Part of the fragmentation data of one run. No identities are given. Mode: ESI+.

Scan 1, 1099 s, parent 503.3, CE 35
DOMINANT, above 50% of base peak: m/z 310.3
MAJOR, 20-50%: m/z 250.2
MINOR, 5-20%: m/z 293.3	311.3
TRACE, below 5%: m/z 222.1	485.3

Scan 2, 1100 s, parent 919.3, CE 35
DOMINANT, above 50% of base peak: m/z 303.2	757.1
MAJOR, 20-50%: m/z 465.1	758.2
MINOR, 5-20%: m/z 304.2
TRACE, below 5%: m/z 466.1

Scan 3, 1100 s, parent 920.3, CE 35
DOMINANT, above 50% of base peak: m/z 303.2	757.1
MAJOR, 20-50%: m/z 465.1	758.2
MINOR, 5-20%: m/z 304.2	759.2
TRACE, below 5%: m/z 466.2

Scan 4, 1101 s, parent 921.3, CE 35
DOMINANT, above 50% of base peak: m/z 303.1	757.1
MAJOR, 20-50%: m/z 465.2	758.2
MINOR, 5-20%: m/z 304.2	466.1	759.2

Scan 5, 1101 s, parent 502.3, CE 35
DOMINANT, above 50% of base peak: m/z 310.3
MINOR, 5-20%: m/z 193.2	222.1	250.2	293.3	311.3	485.3

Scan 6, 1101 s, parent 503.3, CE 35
DOMINANT, above 50% of base peak: m/z 310.3
MINOR, 5-20%: m/z 222.2	250.2	252.2	293.3	311.3	485.3
TRACE, below 5%: m/z 239.2	340.3

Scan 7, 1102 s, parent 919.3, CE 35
DOMINANT, above 50% of base peak: m/z 303.2	757.1
MAJOR, 20-50%: m/z 465.1	758.1
MINOR, 5-20%: m/z 304.2

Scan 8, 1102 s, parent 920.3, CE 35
DOMINANT, above 50% of base peak: m/z 303.1	757.1
MAJOR, 20-50%: m/z 465.1	758.1
MINOR, 5-20%: m/z 304.1	466.1	759.1

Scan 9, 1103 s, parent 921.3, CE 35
DOMINANT, above 50% of base peak: m/z 303.1	757.2
MAJOR, 20-50%: m/z 465.1	758.2
MINOR, 5-20%: m/z 304.2	466.1	759.2

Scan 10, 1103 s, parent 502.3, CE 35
DOMINANT, above 50% of base peak: m/z 310.3
MAJOR, 20-50%: m/z 222.1	293.3
MINOR, 5-20%: m/z 239.2	250.2	252.1	311.3	340.2	485.4
TRACE, below 5%: m/z 294.3	484.3

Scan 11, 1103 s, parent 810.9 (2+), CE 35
DOMINANT, above 50% of base peak: m/z 680.1	736.4	737.1
MAJOR, 20-50%: m/z 666.2	681.1	722.6	788.1	1164.6	1165.6
MINOR, 5-20%: m/z 727.9	789.1	1065.6	1221.6	1222.7

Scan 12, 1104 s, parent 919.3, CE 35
DOMINANT, above 50% of base peak: m/z 303.2	757.1
MAJOR, 20-50%: m/z 465.1	758.1
MINOR, 5-20%: m/z 304.1

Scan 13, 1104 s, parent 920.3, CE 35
DOMINANT, above 50% of base peak: m/z 303.1	757.1
MAJOR, 20-50%: m/z 465.1	758.2
MINOR, 5-20%: m/z 304.1	466.2	759.3

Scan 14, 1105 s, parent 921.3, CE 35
DOMINANT, above 50% of base peak: m/z 303.2	757.1
MAJOR, 20-50%: m/z 465.2	758.1
MINOR, 5-20%: m/z 304.2	466.2	759.2

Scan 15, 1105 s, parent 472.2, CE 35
DOMINANT, above 50% of base peak: m/z 455.3
MAJOR, 20-50%: m/z 454.3	456.3
MINOR, 5-20%: m/z 383.2	397.2	401.3
TRACE, below 5%: m/z 236.1	373.2	384.2	398.3

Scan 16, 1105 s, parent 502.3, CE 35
DOMINANT, above 50% of base peak: m/z 310.3
MAJOR, 20-50%: m/z 222.2	252.2	293.2
MINOR, 5-20%: m/z 239.2	250.2	253.2	311.4	323.3	340.4	484.4	485.4
TRACE, below 5%: m/z 294.2

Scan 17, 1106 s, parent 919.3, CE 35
DOMINANT, above 50% of base peak: m/z 303.1	757.1
MAJOR, 20-50%: m/z 465.1	758.2
MINOR, 5-20%: m/z 304.2

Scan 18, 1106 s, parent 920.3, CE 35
DOMINANT, above 50% of base peak: m/z 303.1	757.1
MAJOR, 20-50%: m/z 465.1	758.2
MINOR, 5-20%: m/z 304.2	466.2	759.2

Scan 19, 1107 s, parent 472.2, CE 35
DOMINANT, above 50% of base peak: m/z 455.3
MAJOR, 20-50%: m/z 454.4	456.3
MINOR, 5-20%: m/z 236.2	373.3	383.2	384.2	397.2	401.3

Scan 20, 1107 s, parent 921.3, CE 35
DOMINANT, above 50% of base peak: m/z 303.1	757.1
MAJOR, 20-50%: m/z 465.1	758.1
MINOR, 5-20%: m/z 304.2	466.1	759.1

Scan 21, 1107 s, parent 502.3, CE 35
DOMINANT, above 50% of base peak: m/z 252.2	310.3
MAJOR, 20-50%: m/z 222.1	293.3
MINOR, 5-20%: m/z 239.3	250.1	253.2	311.3	323.4	340.3	484.3	485.4
TRACE, below 5%: m/z 234.3	486.4

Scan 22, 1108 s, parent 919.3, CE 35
DOMINANT, above 50% of base peak: m/z 303.1	757.2
MAJOR, 20-50%: m/z 465.1	758.2
MINOR, 5-20%: m/z 304.1
TRACE, below 5%: m/z 466.1

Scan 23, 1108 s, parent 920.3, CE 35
DOMINANT, above 50% of base peak: m/z 303.1	757.1
MAJOR, 20-50%: m/z 465.1	758.2
MINOR, 5-20%: m/z 304.2	759.3
TRACE, below 5%: m/z 466.1

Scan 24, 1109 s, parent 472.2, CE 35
DOMINANT, above 50% of base peak: m/z 455.3
MAJOR, 20-50%: m/z 454.3	456.3
MINOR, 5-20%: m/z 236.2	383.3	384.3	397.2	401.3

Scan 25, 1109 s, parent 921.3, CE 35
DOMINANT, above 50% of base peak: m/z 303.2	757.1
MAJOR, 20-50%: m/z 465.1	758.1
MINOR, 5-20%: m/z 304.2	466.2	759.1

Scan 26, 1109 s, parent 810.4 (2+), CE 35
DOMINANT, above 50% of base peak: m/z 680.1	736.6
MINOR, 5-20%: m/z 666.1	681.0	722.6	737.6	787.9	788.6	793.5	1065.5	1164.6	1165.6	1221.6	1222.7

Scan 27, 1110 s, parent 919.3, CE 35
DOMINANT, above 50% of base peak: m/z 303.2	757.1
MAJOR, 20-50%: m/z 465.1	758.2
MINOR, 5-20%: m/z 304.2

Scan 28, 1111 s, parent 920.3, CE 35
DOMINANT, above 50% of base peak: m/z 303.2	757.2
MAJOR, 20-50%: m/z 465.2	758.2
MINOR, 5-20%: m/z 304.2	466.2	756.5	759.1

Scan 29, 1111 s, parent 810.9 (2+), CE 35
DOMINANT, above 50% of base peak: m/z 680.1	736.6
MAJOR, 20-50%: m/z 737.6
MINOR, 5-20%: m/z 666.1	681.0	722.4	723.1	787.9	788.7	793.2	1065.5	1164.5	1165.6	1221.6

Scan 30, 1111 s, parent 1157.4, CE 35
DOMINANT, above 50% of base peak: m/z 1139.3
MAJOR, 20-50%: m/z 521.3	683.1	685.2	977.3	1137.2	1138.7
MINOR, 5-20%: m/z 523.4	684.2	830.1	975.2	978.3	1122.2	1140.2

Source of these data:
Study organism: Solanum melongena
Instrument: LTQ-FT (Thermo Fisher Scientific)
This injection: organism: Solanum melongena; tissue: peel of fruit; cultivar: Senryounigou
Data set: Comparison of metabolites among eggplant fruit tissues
